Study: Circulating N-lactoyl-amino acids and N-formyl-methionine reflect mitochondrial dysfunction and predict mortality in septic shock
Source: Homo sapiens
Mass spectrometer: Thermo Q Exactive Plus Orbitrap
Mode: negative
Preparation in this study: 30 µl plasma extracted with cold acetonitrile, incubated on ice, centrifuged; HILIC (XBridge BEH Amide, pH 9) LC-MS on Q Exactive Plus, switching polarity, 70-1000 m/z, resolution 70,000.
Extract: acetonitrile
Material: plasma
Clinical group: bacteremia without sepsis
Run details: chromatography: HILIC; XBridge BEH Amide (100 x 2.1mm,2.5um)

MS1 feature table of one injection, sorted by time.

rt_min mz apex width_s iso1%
1.83 178.062 2.5e4 43 -
1.83 174.996 2.3e4 6 -
1.83 115.015 2.1e4 8 -
1.83 143.991 1.9e4 12 -
1.85 242.082 5.9e5 15 15
1.85 498.290 4.0e5 16 -
1.85 186.056 3.0e5 15 11
1.85 129.008 1.3e5 8 -
1.85 129.106 1.0e5 7 -
1.85 216.078 9.0e4 16 -
1.85 169.048 8.5e4 10 -
1.85 526.315 5.9e4 7 -
1.85 113.097 5.6e4 18 -
1.85 101.981 4.6e4 19 -
1.85 203.129 3.7e4 13 -
1.85 139.076 3.5e4 19 -
1.85 171.986 3.2e4 5 -
1.85 222.114 2.8e4 15 -
1.85 167.071 2.8e4 10 -
1.85 763.559 2.7e4 16 -
1.85 153.019 2.7e4 12 -
1.85 167.837 2.5e4 12 -
1.85 168.030 2.1e4 15 -
1.85 263.023 2.1e4 5 -
1.87 171.103 1.8e5 42 12
1.87 519.223 1.1e5 11 33
1.87 389.270 9.3e4 31 29
1.87 254.082 6.6e4 15 -
1.87 446.087 5.2e4 6 -
1.87 439.374 4.2e4 11 -
1.87 449.098 3.9e4 5 -
1.87 257.070 3.9e4 20 -
1.87 339.060 3.8e4 7 -
1.87 159.045 3.4e4 11 -
1.87 205.053 3.1e4 7 -
1.87 297.124 2.0e4 11 -
1.87 100.041 2.0e4 11 -
1.87 233.041 2.0e4 5 -
1.89 283.109 4.0e5 13 17
1.89 130.066 3.1e5 15 10
1.89 331.061 1.4e5 12 15
1.89 199.018 8.1e4 11 -
1.89 172.088 7.1e4 16 -
1.89 299.639 5.3e4 9 -
1.89 134.007 5.1e4 16 -
1.89 243.992 4.2e4 11 -
1.89 268.997 4.0e4 11 -
1.89 228.205 3.8e4 11 -
1.89 119.947 3.4e4 11 -
1.89 209.080 3.1e4 11 -
1.89 267.084 3.1e4 6 -
1.89 205.036 2.8e4 7 -
1.89 153.056 2.2e4 13 -
1.91 133.051 4.7e4 12 -
1.91 100.986 4.5e4 12 -
1.91 162.020 3.8e4 15 -
1.91 144.067 2.8e4 25 -
1.91 147.012 2.6e4 12 -
1.91 206.997 2.5e4 9 -
1.91 166.015 2.3e4 15 -
1.91 88.049 2.2e4 15 -
1.91 183.027 2.1e4 9 -
1.93 367.037 1.2e5 11 -
1.93 133.992 1.2e5 12 -
1.93 197.118 7.1e4 18 -
1.93 243.056 6.0e4 11 -
1.93 83.037 4.9e4 11 -
1.93 182.032 4.9e4 16 -
1.93 211.084 4.8e4 11 -
1.93 186.077 4.7e4 18 -
1.93 584.357 4.7e4 31 -
1.93 187.098 4.4e4 22 -
1.93 369.034 4.3e4 10 -
1.93 243.179 4.2e4 16 -
1.93 149.061 3.9e4 25 -
1.93 116.934 3.7e4 91 -
1.93 206.043 3.5e4 13 -
1.93 181.010 3.0e4 13 -
1.93 265.065 3.0e4 9 -
1.93 156.024 3.0e4 10 -
1.93 98.967 2.8e4 12 -
1.93 171.066 2.6e4 17 -
1.93 108.020 2.6e4 44 -
1.93 185.155 2.4e4 49 -
1.93 96.978 2.3e4 22 -
1.93 213.044 2.1e4 6 -
1.93 120.017 2.0e4 11 -
1.93 397.223 2.0e4 7 -
1.95 254.982 2.0e5 7 -
1.95 172.958 1.8e5 16 -
1.95 283.076 1.7e5 15 12
1.95 197.043 1.6e5 16 -
1.95 188.072 1.3e5 17 -
1.95 213.017 7.1e4 10 -
1.95 171.056 6.6e4 36 -
1.95 221.067 5.6e4 13 -
1.95 196.994 4.3e4 13 -
1.95 211.029 2.8e4 10 -
1.95 163.033 2.6e4 12 -
1.95 163.028 2.5e4 6 -
1.95 268.130 2.5e4 11 -
1.95 122.000 2.3e4 19 -
1.95 122.976 2.3e4 9 -
1.95 242.103 2.3e4 6 -
1.95 182.989 2.1e4 11 -
1.95 74.962 2.0e4 6 -
1.97 116.929 3.4e5 16 -
1.97 223.055 2.9e5 12 12
1.97 160.040 9.4e4 13 -
1.97 183.066 6.0e4 16 -
1.97 136.991 4.5e4 21 -
1.97 219.024 4.1e4 20 -
1.97 307.070 4.0e4 7 -
1.97 197.022 3.2e4 5 -
1.97 371.105 2.8e4 9 -
1.97 172.999 2.4e4 7 -
1.97 82.030 2.4e4 22 -
1.97 143.035 2.2e4 15 -
1.97 178.015 2.0e4 7 -
1.99 179.035 1.6e5 20 -
1.99 221.039 1.4e5 17 -
1.99 155.033 8.1e4 13 -
1.99 271.094 4.3e4 10 -
1.99 197.093 4.2e4 27 -
1.99 253.069 4.0e4 12 -
1.99 154.947 3.3e4 13 -
1.99 227.129 3.1e4 15 -
1.99 187.051 2.7e4 15 -
1.99 114.056 2.3e4 12 -
1.99 122.036 2.1e4 16 -
2.01 242.176 3.1e5 18 -
2.01 96.970 7.5e4 15 -
2.01 610.373 6.6e4 13 -
2.01 127.076 5.8e4 23 -
2.01 237.034 5.6e4 10 -
2.01 125.036 5.1e4 24 -
2.01 145.041 3.8e4 47 -
2.01 143.916 3.8e4 18 -
2.01 119.050 3.8e4 20 -
2.01 201.113 3.7e4 32 -
2.01 239.050 3.4e4 15 -
2.01 175.098 2.4e4 12 -
2.01 132.997 2.1e4 10 -
2.01 189.075 2.1e4 10 -
2.03 147.045 8.2e4 18 -
2.03 204.124 4.6e4 10 -
2.03 207.103 2.4e4 21 -
2.03 447.206 2.4e4 16 -
2.03 250.109 2.1e4 6 -
2.05 391.286 5.1e5 26 25
2.05 451.307 9.2e4 24 29
2.05 163.051 3.3e4 12 -
2.07 222.765 8.1e4 16 -
2.07 210.103 5.5e4 20 -
2.07 136.877 4.8e4 17 -
2.07 351.020 3.4e4 5 -
2.07 216.948 2.7e4 6 -
2.07 164.899 2.2e4 13 -
2.09 331.655 1.4e5 11 -
2.09 285.708 8.5e4 13 -
2.09 886.553 8.3e4 9 34
2.09 333.653 7.2e4 11 -
2.09 287.705 6.4e4 12 -
2.09 78.916 6.2e4 7 -
2.09 415.054 4.9e4 16 -
2.09 345.719 3.7e4 11 -
2.09 176.905 3.5e4 15 -
2.09 250.766 2.9e4 13 -
2.09 110.000 2.0e4 12 -
2.11 114.936 7.2e4 23 -
2.11 224.763 5.8e4 17 -
2.11 327.660 4.0e4 11 -
2.11 162.920 3.8e4 15 -
2.11 255.965 3.6e4 10 -
2.11 220.767 3.6e4 16 -
2.11 379.601 3.6e4 10 -
2.11 182.840 3.6e4 11 -
2.11 471.212 3.4e4 10 -
2.11 356.876 3.2e4 7 -
2.11 316.960 2.7e4 10 -
2.13 115.004 3.1e5 11 -
2.13 151.040 2.2e5 22 -
2.13 161.009 1.8e5 12 -
2.13 218.896 1.7e5 10 -
2.13 270.928 1.4e5 11 -
2.13 162.841 1.3e5 10 -
2.13 220.894 8.5e4 11 -
2.13 205.901 7.1e4 10 -
2.13 176.850 7.0e4 13 -
2.13 167.852 6.6e4 17 -
2.13 178.847 5.2e4 13 -
2.13 177.870 5.0e4 10 -
2.13 196.801 4.7e4 11 -
2.13 305.679 4.1e4 13 -
2.13 253.967 3.9e4 9 -
2.13 241.767 3.7e4 11 -
2.13 266.918 3.7e4 12 -
2.13 207.899 3.5e4 10 -
2.13 318.958 3.2e4 15 -
2.13 216.954 2.4e4 9 -
2.13 286.740 2.2e4 12 -
2.13 225.113 1.9e4 16 -
2.15 189.004 5.8e5 12 7
2.15 180.827 5.4e5 11 -
2.15 184.823 4.8e5 11 -
2.15 117.019 2.9e5 12 -
2.15 160.843 2.6e5 10 -
2.15 337.004 1.7e5 12 13
2.15 268.930 1.4e5 10 -
2.15 158.845 1.4e5 10 -
2.15 181.842 1.3e5 13 -
2.15 329.658 1.1e5 11 -
2.15 169.850 9.6e4 16 -
2.15 198.799 9.5e4 12 -
2.15 298.686 7.2e4 10 -
2.15 200.797 6.6e4 10 -
2.15 602.262 4.2e4 13 -
2.15 226.956 4.0e4 11 -
2.15 171.848 3.6e4 16 -
2.15 207.051 3.5e4 34 -
2.15 473.209 3.5e4 10 -
2.15 160.922 3.5e4 16 -
2.15 622.252 3.4e4 13 -
2.15 358.874 3.1e4 10 -
2.15 300.683 2.6e4 7 -
2.15 175.872 2.2e4 9 -
2.15 317.099 2.1e4 5 -
2.15 676.160 2.0e4 6 -
2.17 100.004 5.1e5 15 4
2.17 574.252 3.4e5 15 32
2.17 375.605 2.2e5 11 -
2.17 339.002 1.9e5 13 10
2.17 373.607 1.5e5 11 -
2.17 377.603 1.5e5 11 -
2.17 179.844 1.3e5 13 -
2.17 296.687 1.2e5 10 -
2.17 216.898 9.7e4 10 -
2.17 294.689 9.5e4 10 -
2.17 243.765 8.5e4 11 -
2.17 303.681 6.5e4 15 -
2.17 93.035 6.2e4 24 -
2.17 371.609 5.4e4 11 -
2.17 245.763 5.0e4 11 -
2.17 678.157 4.8e4 11 -
2.17 861.550 4.7e4 12 71
2.17 602.286 4.5e4 12 -
2.17 292.691 4.4e4 9 -
2.17 600.270 4.2e4 12 -
2.17 228.954 4.1e4 11 -
2.17 257.078 4.0e4 12 -
2.17 442.054 3.7e4 16 -
2.17 248.768 3.7e4 15 -
2.17 181.928 3.6e4 11 -
2.17 624.249 3.5e4 11 -
2.17 203.903 3.4e4 7 -
2.17 391.667 3.4e4 10 -
2.17 434.292 3.0e4 22 -
2.17 857.518 2.8e4 10 -
2.17 373.102 2.7e4 31 -
2.17 221.118 2.7e4 17 -
2.17 179.867 2.5e4 6 -
2.17 680.155 2.3e4 9 -
2.17 320.983 2.1e4 12 -
2.17 344.017 2.0e4 13 -
2.17 323.043 2.0e4 16 -
2.19 598.252 7.9e4 15 35
2.19 626.346 5.0e4 24 -
2.19 604.282 5.0e4 15 -
2.19 232.975 4.9e4 23 -
2.19 417.052 4.3e4 16 -
2.19 264.921 3.5e4 13 -
2.19 389.669 3.5e4 10 -
2.19 300.200 2.4e4 26 -
2.19 152.043 2.3e4 13 -
2.19 244.982 2.0e4 35 -
2.21 529.181 1.5e5 13 26
2.21 301.683 5.8e4 13 -
2.21 833.519 3.6e4 11 -
2.21 202.933 2.6e4 7 -
2.21 204.930 2.3e4 6 -
2.23 388.981 1.2e5 10 24
2.23 105.038 8.2e4 25 -
2.23 118.911 5.5e4 17 -
2.23 174.907 3.4e4 13 -
2.23 444.052 3.3e4 15 -
2.23 230.977 2.6e4 6 -
2.23 318.985 2.0e4 13 -
2.25 580.362 6.4e5 27 -
2.25 582.378 6.1e5 28 32
2.25 602.347 3.6e5 27 -
2.25 579.350 2.9e5 24 -
2.25 254.623 2.9e5 17 -
2.25 556.352 2.5e5 24 -
2.25 157.087 1.9e5 49 -
2.25 561.331 1.7e5 26 36
2.25 151.051 1.7e5 11 -
2.25 563.347 1.2e5 24 29
2.25 565.363 1.1e5 28 26
2.25 163.896 9.3e4 11 -
2.25 165.894 7.8e4 17 -
2.25 211.072 7.4e4 10 -
2.25 392.995 4.7e4 7 -
2.25 91.056 4.7e4 15 -
2.25 390.997 3.6e4 9 -
2.25 540.366 3.2e4 25 -
2.25 104.026 3.0e4 83 -
2.25 241.758 2.8e4 5 -
2.25 416.022 2.5e4 48 -
2.25 377.270 2.5e4 17 -
2.25 586.335 2.4e4 23 -
2.25 346.015 2.1e4 13 -
2.25 115.015 2.0e4 37 -
2.25 600.331 1.9e4 13 -
2.27 449.255 2.6e5 29 -
2.27 111.020 1.7e5 12 -
2.27 106.044 1.1e5 16 -
2.27 113.036 1.0e5 15 -
2.27 135.045 8.9e4 18 -
2.27 138.875 4.6e4 18 -
2.27 535.315 3.1e4 20 -
2.30 134.895 3.0e5 9 -
2.30 319.005 2.0e5 7 -
2.30 321.002 1.6e5 9 -
2.30 136.892 9.4e4 9 -
2.30 135.895 4.0e4 6 -
2.30 620.357 2.6e4 9 -
2.30 78.959 2.3e4 16 -
2.30 168.989 2.1e4 32 -
2.32 194.997 6.0e5 13 5
2.32 596.357 1.3e5 13 38
2.32 558.331 4.1e4 12 -
2.32 636.350 3.9e4 20 -
2.32 178.984 3.6e4 16 -
2.32 173.045 3.6e4 18 -
2.32 113.061 3.1e4 55 -
2.32 173.036 2.8e4 24 -
2.32 435.252 2.6e4 13 -
2.32 436.283 2.1e4 7 -
2.34 102.028 3.2e5 16 15
2.34 145.087 1.2e5 45 -
2.34 174.044 9.7e4 20 -
2.34 167.083 9.6e4 14 -
2.34 526.294 8.9e4 15 33
2.34 580.326 8.6e4 17 34
2.34 198.114 7.4e4 29 -
2.34 409.236 7.1e4 17 25
2.34 114.936 6.0e4 57 -
2.34 139.051 4.2e4 20 -
2.34 557.355 4.0e4 24 -
2.34 225.038 3.6e4 10 -
2.34 504.308 3.2e4 21 -
2.34 178.815 2.8e4 7 -
2.34 100.041 2.6e4 19 -
2.34 194.049 2.5e4 12 -
2.34 502.294 2.5e4 16 -
2.34 638.329 2.4e4 14 -
2.34 115.051 2.3e4 16 -
2.34 255.160 2.1e4 11 -
2.36 476.278 5.6e5 24 27
2.36 556.326 4.5e5 20 -
2.36 524.278 3.4e5 18 27
2.36 180.012 3.1e5 15 -
2.36 480.309 2.9e5 22 31
2.36 275.055 2.6e5 11 10
2.36 239.079 1.9e5 11 11
2.36 552.331 1.4e5 23 30
2.36 183.027 1.3e5 16 -
2.36 540.331 1.2e5 26 29
2.36 199.134 5.9e4 18 -
2.36 287.612 5.3e4 37 -
2.36 125.047 4.2e4 11 -
2.36 328.664 3.4e4 23 -
2.36 152.072 2.8e4 18 -
2.36 218.046 2.5e4 12 -
2.36 175.051 2.5e4 25 -
2.36 337.119 2.5e4 16 -
2.36 139.022 2.4e4 12 -
2.36 189.053 2.4e4 12 -
2.36 602.383 1.9e4 7 -
2.38 530.302 1.4e5 15 25
2.38 194.046 1.1e5 19 -
2.38 175.098 5.1e4 24 -
2.38 669.389 4.4e4 14 45
2.38 302.074 4.4e4 10 -
2.38 228.160 3.9e4 15 -
2.38 181.054 3.0e4 8 -
2.38 199.109 2.6e4 7 -
2.38 141.012 2.4e4 14 -
2.38 223.134 2.3e4 17 -
2.38 171.066 2.2e4 12 -
2.38 162.999 2.1e4 11 -
2.38 277.156 2.0e4 11 -
2.40 236.093 8.7e4 22 -
2.40 162.056 4.2e4 26 -
2.40 491.240 3.4e4 19 -
2.40 106.047 2.6e4 12 -
2.40 578.308 2.2e4 12 -
2.42 204.067 5.9e5 19 11
2.42 309.055 2.7e5 17 16
2.42 478.295 2.1e5 21 27
